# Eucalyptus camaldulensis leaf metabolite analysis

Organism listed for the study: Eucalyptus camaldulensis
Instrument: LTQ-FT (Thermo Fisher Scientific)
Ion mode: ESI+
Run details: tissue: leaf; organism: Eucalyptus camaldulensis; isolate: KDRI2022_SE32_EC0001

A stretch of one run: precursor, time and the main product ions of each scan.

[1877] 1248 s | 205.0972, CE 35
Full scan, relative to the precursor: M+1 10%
strong (>30%): 188.2035

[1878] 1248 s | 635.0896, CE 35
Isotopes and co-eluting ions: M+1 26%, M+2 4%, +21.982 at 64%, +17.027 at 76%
strong (>30%): 617.0352 277.0626
medium (5-30%): 603.3322 598.8686 474.3263 431.0697 415.3526 397.3321 321.0535 315.0100 303.0675 297.1298 259.1608 221.1724
weak (<5%): 464.9323 395.3168 231.0867 205.0763 193.1746

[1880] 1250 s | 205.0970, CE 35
strong (>30%): 188.0924

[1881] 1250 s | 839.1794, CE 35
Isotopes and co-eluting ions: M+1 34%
strong (>30%): 765.0185 634.7953 617.0014 277.0919
medium (5-30%): 821.4119 820.2610 816.5972 815.4240 756.3517 708.6912 708.0613 700.1424 640.4282 598.7829 585.0274 584.2646 521.3596 456.4473 399.4819 320.9623 303.1214 259.1583
weak (<5%): 822.2001 802.4276 751.2562 749.3333 720.7311 695.1907 679.1536 677.1276 585.6378 577.7980 439.3659 428.9091 385.0267 285.1467

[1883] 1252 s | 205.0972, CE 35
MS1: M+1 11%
strong (>30%): 188.1593

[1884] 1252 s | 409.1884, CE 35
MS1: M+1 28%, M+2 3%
strong (>30%): 205.0849 188.1613
medium (5-30%): 391.1583
weak (<5%): 381.1776 365.2380 363.2027 247.1971 146.0842

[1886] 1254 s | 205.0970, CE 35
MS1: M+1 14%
strong (>30%): 188.0502

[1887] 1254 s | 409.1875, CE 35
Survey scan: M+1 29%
strong (>30%): 205.1010 188.1598
medium (5-30%): 391.1585 247.1646
weak (<5%): 392.3289 363.0946 349.1550 332.2278 245.2652

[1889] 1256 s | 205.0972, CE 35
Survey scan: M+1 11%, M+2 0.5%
strong (>30%): 188.0988

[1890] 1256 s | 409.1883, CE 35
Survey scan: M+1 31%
strong (>30%): 205.1066 188.0626
weak (<5%): 146.1409

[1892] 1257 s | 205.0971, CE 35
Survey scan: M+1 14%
strong (>30%): 188.2149

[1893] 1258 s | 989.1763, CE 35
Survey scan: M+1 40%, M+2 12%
strong (>30%): 971.0262 813.6299
medium (5-30%): 952.7080 943.0801 815.6576 812.6759 785.1133 669.1301 651.0087 623.0900 465.1937 461.1412 303.0215 277.1429
weak (<5%): 972.0500 960.4908 957.6296 953.4116 926.1133 898.2969 895.8486 783.8984 776.4023 766.9202 729.9564 710.6754 709.4180 640.5535 632.8909 605.1208 595.8681 588.0449 510.5307 489.2299 483.0594 321.0950

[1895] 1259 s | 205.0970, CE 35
strong (>30%): 188.1022

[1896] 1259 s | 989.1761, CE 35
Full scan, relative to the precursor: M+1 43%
strong (>30%): 970.9973 813.0205 669.2244
medium (5-30%): 970.3809 961.0543 952.9460 943.0593 911.9647 813.9698 790.1436 785.0887 783.6796 651.2064 623.1030 605.2851 507.0653 303.0858 276.9723
weak (<5%): 913.9204 838.7939 824.8617 793.2496 768.7795 767.0048 731.3726 711.8609 615.1694 586.1473 579.0494 557.9508 549.2314 529.2446 491.8782 471.0623 464.9088 297.1465

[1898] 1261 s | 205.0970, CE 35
strong (>30%): 188.0877

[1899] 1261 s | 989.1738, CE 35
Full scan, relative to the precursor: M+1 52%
strong (>30%): 971.0151 813.8167 812.7629
medium (5-30%): 961.0992 953.6058 943.0728 924.6481 921.1327 912.6440 903.8192 886.2961 859.7113 814.8014 805.6559 804.7695 766.7425 728.0840 668.9475 651.1466 632.9999 623.2153 604.9459 489.0525 464.9894 303.2210 287.1975 277.0731
weak (<5%): 952.5892 843.9170 809.0706 641.0708 507.2673 493.0629 463.1386 405.0064 385.1991

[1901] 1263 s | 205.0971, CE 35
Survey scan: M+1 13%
strong (>30%): 188.0722

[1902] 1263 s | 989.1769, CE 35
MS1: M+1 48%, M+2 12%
strong (>30%): 971.0879 813.1195 804.3091
medium (5-30%): 970.0677 960.9043 952.8005 943.1238 942.0540 914.6866 912.4967 870.8104 814.6998 814.0479 812.4058 807.5952 806.2643 805.0304 796.9948 784.7683 766.6124 711.3944 669.1135 633.2311 623.2777 507.2944 489.1875 461.1951 453.1646 303.0676 277.1949
weak (<5%): 925.1595 903.8141 861.4298 728.8254 651.0975 610.5818

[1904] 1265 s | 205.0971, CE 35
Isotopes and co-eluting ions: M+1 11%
strong (>30%): 188.0672

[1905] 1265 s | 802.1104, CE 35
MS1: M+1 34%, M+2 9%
strong (>30%): 766.7714 464.9962 303.0713 277.0810
medium (5-30%): 784.9430 784.1218 483.1878 482.5813 447.0109 321.0121 259.1361
weak (<5%): 320.3518 231.1264

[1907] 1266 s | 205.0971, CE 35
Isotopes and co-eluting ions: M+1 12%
strong (>30%): 188.0662

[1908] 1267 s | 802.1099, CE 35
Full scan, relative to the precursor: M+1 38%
strong (>30%): 766.7883 464.9741 303.0923 277.0716
medium (5-30%): 784.9547 784.1375 483.0279 320.8966 259.1442
weak (<5%): 482.1956 447.0400 428.9731 231.0734

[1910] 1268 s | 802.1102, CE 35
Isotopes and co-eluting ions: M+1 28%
strong (>30%): 766.7625 464.9934 303.0780 277.0838
medium (5-30%): 784.9451 784.1140 483.1085 447.0275 321.0881 259.1582
weak (<5%): 482.3650

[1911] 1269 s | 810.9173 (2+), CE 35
strong (>30%): 736.5867 680.0842
medium (5-30%): 1221.5410 1165.5579 1164.5259 1065.5239 793.6145 788.1351 737.4385 722.6381 666.5414 665.8431
weak (<5%): 1222.5703 1066.5327 994.4626 801.7065 792.7701 727.6913 680.9980 308.2626

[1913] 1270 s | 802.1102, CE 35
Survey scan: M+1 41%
strong (>30%): 766.7663 465.0421 303.0773 277.0686
medium (5-30%): 784.9243 784.0705 482.8917 446.9564 321.0692 259.1604
weak (<5%): 320.2864 231.1271

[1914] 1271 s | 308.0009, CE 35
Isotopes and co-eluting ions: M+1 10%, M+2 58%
strong (>30%): 280.0271 266.0266 244.0440
medium (5-30%): 245.0490 209.1703 208.1002 201.9771 175.0178
weak (<5%): 238.0425 223.0158 216.0799 180.0958

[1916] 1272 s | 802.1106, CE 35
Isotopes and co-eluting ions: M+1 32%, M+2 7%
strong (>30%): 766.7859 464.9917 303.0676 277.0817
medium (5-30%): 784.9371 784.0989 483.1003 482.4741 446.9753 320.9112 259.0908
weak (<5%): 231.1105

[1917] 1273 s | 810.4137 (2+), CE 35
strong (>30%): 736.5814 679.8834
medium (5-30%): 1221.5432 1165.5499 1164.5092 1065.4764 793.5710 788.5756 787.9422 737.4595 722.5583 680.4872 666.0341
weak (<5%): 1222.5549 1166.6411 1066.4524 994.4388 801.6613 792.8382 727.7078 308.2313

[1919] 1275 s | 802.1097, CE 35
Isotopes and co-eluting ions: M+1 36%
strong (>30%): 766.8904 464.9834 303.0583 277.0820
medium (5-30%): 785.0281 784.1780 483.1212 482.4769 321.0293 259.0775
weak (<5%): 447.0120 231.0384

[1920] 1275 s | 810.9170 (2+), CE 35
strong (>30%): 736.6370
medium (5-30%): 1221.6456 1165.5404 1164.5282 1065.4608 793.6602 788.1210 722.6815 680.4702 679.8243 666.0615
weak (<5%): 1222.5903 1066.4712 994.4863 801.7578 792.9099 727.6713 538.2446 308.1758

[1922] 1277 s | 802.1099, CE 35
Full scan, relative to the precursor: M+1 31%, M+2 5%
strong (>30%): 766.8525 464.9542 303.0457 277.0494
medium (5-30%): 785.0513 784.1496 483.1094 447.1475 320.9342 259.1232
weak (<5%): 482.3775 429.1547 231.0405

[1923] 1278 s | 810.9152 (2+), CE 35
strong (>30%): 736.5574 680.0394
medium (5-30%): 1221.4912 1165.5144 1164.5349 1065.4659 793.2336 788.0846 737.4526 727.7154 723.1096 722.3933 666.5993 665.8539
weak (<5%): 1222.5327 1166.4971 1066.4926 995.4553 994.4387 801.7845 794.0922 680.9932 538.2570 308.1407

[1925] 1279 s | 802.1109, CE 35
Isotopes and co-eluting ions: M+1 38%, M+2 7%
strong (>30%): 766.7828 465.0894 303.0129 277.0484
medium (5-30%): 784.9268 784.1678 483.1274 482.4633 446.9951 320.9858 259.1390
weak (<5%): 464.4401 429.0399 231.0073

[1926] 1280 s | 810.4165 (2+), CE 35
strong (>30%): 736.9962 736.3890 680.5117 679.8686
medium (5-30%): 1222.6011 1221.5233 1165.5400 1164.5043 1066.5144 1065.4824 994.4233 793.1989 788.1456 728.0977 722.6520 666.1266
weak (<5%): 1358.6127 1166.6006 995.4744 802.1135 801.3980 793.8800 789.0543 780.3453 727.3879 671.3576 626.3074 555.3273 456.2003 439.2737 308.1940

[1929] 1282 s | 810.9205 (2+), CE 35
strong (>30%): 736.5765 679.8340
medium (5-30%): 1221.5879 1165.5742 1164.5222 1065.4933 793.7750 788.7581 787.9844 737.4478 727.7930 722.6551 680.4556 666.0593
weak (<5%): 1222.6294 1066.4719 994.4355 802.0334 792.9048 308.2485

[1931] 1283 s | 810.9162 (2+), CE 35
strong (>30%): 736.5797 680.0663
medium (5-30%): 1221.5642 1165.5569 1164.5481 1065.4711 793.5574 788.0751 737.4548 722.6780 666.1079
weak (<5%): 1222.5951 1166.6251 1066.4978 994.4819 801.6298 792.7382 727.7180 680.9692 538.2991 308.2015

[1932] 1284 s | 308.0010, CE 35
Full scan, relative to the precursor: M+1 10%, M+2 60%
strong (>30%): 279.9971 265.9389 244.0544
medium (5-30%): 245.0840 209.1781 208.1051 201.9689 175.0951
weak (<5%): 238.0082 216.1054 180.1531

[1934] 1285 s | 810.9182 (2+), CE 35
strong (>30%): 736.5818 680.0510
medium (5-30%): 1222.5802 1221.5521 1165.5339 1164.5657 1065.4639 793.5875 788.0963 737.4529 727.7357 722.6458 666.0754
weak (<5%): 1166.6522 1066.4790 994.4349 801.6872 792.8712 788.9556 728.4113 680.9832 671.8403 456.3179 439.2370 308.2365

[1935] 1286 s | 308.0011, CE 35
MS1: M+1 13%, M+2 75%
strong (>30%): 280.0115 265.9649 244.0539
medium (5-30%): 245.1267 209.0806 208.1015 202.0658 174.9757
weak (<5%): 238.0552 216.0633 180.1216

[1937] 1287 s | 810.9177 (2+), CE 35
strong (>30%): 736.5700 680.0620
medium (5-30%): 1221.5520 1165.5217 1164.4949 1065.5043 793.2121 788.5330 787.9077 737.4541 722.6208 680.9532 666.0758
weak (<5%): 1222.5674 1066.4940 994.4661 801.6561 793.9698 727.9598 308.2083
